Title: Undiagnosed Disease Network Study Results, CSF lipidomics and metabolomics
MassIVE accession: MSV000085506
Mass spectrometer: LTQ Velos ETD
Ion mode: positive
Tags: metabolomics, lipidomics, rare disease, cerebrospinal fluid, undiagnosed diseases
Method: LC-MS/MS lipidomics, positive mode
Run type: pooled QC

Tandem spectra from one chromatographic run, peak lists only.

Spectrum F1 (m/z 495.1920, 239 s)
369.1584; 13 | 439.1253; 100

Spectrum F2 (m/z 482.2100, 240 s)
425.2522; 5 | 426.2445; 5 | 440.2436; 15 | 463.4099; 5 | 464.4132; 19 | 465.2470; 100

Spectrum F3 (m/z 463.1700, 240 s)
275.0091; 12 | 351.0407; 17 | 407.1038; 100 | 463.1695; 55

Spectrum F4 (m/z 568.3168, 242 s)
488.3713; 22 | 496.9798; 10 | 560.0656; 100

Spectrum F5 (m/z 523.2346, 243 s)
463.2142; 12 | 465.1729; 100 | 505.3065; 11 | 506.2615; 15

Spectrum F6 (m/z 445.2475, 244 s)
426.7092; 5 | 427.3526; 44 | 428.3195; 100

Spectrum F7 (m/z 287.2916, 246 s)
104.0711; 10 | 128.0238; 11 | 147.0652; 100 | 269.1285; 14

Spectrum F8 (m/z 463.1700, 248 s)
275.0089; 10 | 351.0403; 18 | 407.1033; 100 | 463.1663; 31

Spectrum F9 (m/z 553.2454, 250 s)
465.2665; 8 | 493.2575; 6 | 495.1896; 100 | 535.3279; 9 | 545.0283; 6

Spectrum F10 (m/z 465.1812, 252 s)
387.1912; 60 | 409.1671; 50 | 433.2055; 100

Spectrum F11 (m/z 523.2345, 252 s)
463.2543; 11 | 465.2907; 100 | 505.3288; 11

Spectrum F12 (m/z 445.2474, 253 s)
313.3223; 16 | 385.1420; 31 | 387.2193; 14 | 389.2816; 26 | 403.3098; 30 | 409.1730; 14 | 413.2613; 18 | 427.3614; 100 | 428.2503; 64 | 429.1599; 35

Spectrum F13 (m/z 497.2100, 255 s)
97.0051; 18 | 167.0474; 8 | 189.0319; 20 | 197.0582; 51 | 241.0636; 14 | 245.0948; 100 | 301.1575; 37 | 401.2107; 54 | 419.2210; 15 | 447.1717; 12

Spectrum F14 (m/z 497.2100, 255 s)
197.1078; 13 | 401.2573; 43 | 419.2614; 100 | 440.1852; 8 | 441.1544; 9 | 447.1937; 23 | 465.2017; 58 | 479.2416; 27

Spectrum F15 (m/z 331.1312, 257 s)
83.0973; 11 | 101.0823; 6 | 175.0369; 73 | 181.0498; 7 | 227.0667; 10 | 231.1000; 42 | 275.0591; 100 | 313.2178; 8

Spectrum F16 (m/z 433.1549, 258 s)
321.0335; 17 | 377.1106; 100 | 388.2191; 4 | 396.3207; 4 | 414.3138; 4

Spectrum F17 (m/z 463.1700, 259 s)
275.0091; 9 | 351.0406; 18 | 407.1035; 100 | 463.1665; 26

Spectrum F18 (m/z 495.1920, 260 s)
369.1992; 13 | 385.1756; 5 | 439.1180; 100

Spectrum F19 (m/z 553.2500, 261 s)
465.1187; 18 | 466.2853; 12 | 493.0152; 7 | 494.5080; 4 | 495.1927; 100 | 535.2204; 9 | 544.6806; 9

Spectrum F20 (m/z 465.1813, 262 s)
331.2205; 4 | 387.1848; 65 | 408.2505; 4 | 409.1189; 29 | 433.1420; 100

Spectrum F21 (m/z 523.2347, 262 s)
463.1641; 10 | 465.2895; 100

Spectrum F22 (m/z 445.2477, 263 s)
213.1668; 16 | 312.2725; 16 | 329.1547; 17 | 385.1724; 30 | 401.3522; 16 | 409.3825; 14 | 427.0576; 100 | 428.3319; 57 | 429.1171; 59 | 439.4215; 27

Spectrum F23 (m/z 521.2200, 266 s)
409.3360; 18 | 433.3105; 23 | 444.3770; 17 | 461.0680; 51 | 463.3644; 28 | 485.3099; 28 | 502.5583; 16 | 503.3579; 100 | 504.2755; 38 | 515.6028; 29

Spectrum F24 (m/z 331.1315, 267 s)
83.0781; 12 | 101.0631; 4 | 175.0074; 69 | 181.0740; 7 | 227.0492; 9 | 231.0618; 42 | 275.0780; 100 | 313.1881; 6

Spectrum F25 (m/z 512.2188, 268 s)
466.3030; 7 | 467.2173; 38 | 494.5447; 13 | 495.2484; 100

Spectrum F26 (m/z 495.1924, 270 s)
369.2135; 14 | 439.1198; 100 | 439.7933; 5

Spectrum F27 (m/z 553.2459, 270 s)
106.9549; 6 | 343.8103; 6 | 369.1849; 14 | 374.7661; 7 | 426.7238; 6 | 439.1318; 30 | 491.4122; 6 | 495.1930; 100 | 532.0545; 7

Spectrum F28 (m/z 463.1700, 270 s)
275.0089; 14 | 351.0403; 22 | 407.1032; 100 | 463.1656; 46

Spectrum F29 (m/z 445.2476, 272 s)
141.1773; 37 | 269.2572; 43 | 337.2770; 33 | 347.3507; 35 | 359.0732; 31 | 391.3563; 68 | 410.2890; 30 | 411.1231; 36 | 426.3368; 48 | 428.2221; 100

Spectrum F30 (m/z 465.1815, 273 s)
331.1926; 4 | 387.1756; 66 | 409.1193; 29 | 433.1340; 100 | 465.1839; 6
